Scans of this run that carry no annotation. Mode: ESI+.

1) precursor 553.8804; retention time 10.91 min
553.383,"1000"
553.881,"606"

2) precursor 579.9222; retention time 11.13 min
117.091,"598"
173.152,"838"
371.241,"1000"

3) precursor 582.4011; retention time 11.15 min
173.153,"44"
582.401,"1000"

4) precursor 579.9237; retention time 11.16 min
115.113,"524"
173.153,"1000"
311.216,"456"
371.238,"383"

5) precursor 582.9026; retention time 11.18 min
173.154,"69"
582.902,"1000"

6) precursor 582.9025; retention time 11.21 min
311.216,"49"
582.902,"1000"

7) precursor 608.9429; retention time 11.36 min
157.122,"263"
173.153,"1000"
233.172,"272"

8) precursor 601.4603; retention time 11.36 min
173.151,"55"
601.461,"1000"

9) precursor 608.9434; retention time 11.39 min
115.111,"367"
117.091,"293"
173.152,"1000"
231.192,"263"
283.262,"412"
311.218,"237"
371.239,"228"
429.284,"263"
485.339,"205"

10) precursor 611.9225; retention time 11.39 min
115.109,"23"
173.153,"47"
503.356,"23"
611.922,"1000"

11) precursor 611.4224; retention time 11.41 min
173.152,"70"
231.194,"15"
283.264,"27"
311.217,"11"
369.258,"17"
371.238,"24"
427.296,"14"
429.280,"16"
447.287,"14"
503.354,"14"
611.421,"1000"

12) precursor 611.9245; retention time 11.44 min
115.111,"38"
117.097,"23"
173.154,"57"
283.264,"38"
369.262,"24"
611.924,"1000"

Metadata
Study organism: Homo sapiens
Mass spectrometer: maXis
Material: child mattress dust
Health: no asthma
Data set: Mattress Dust
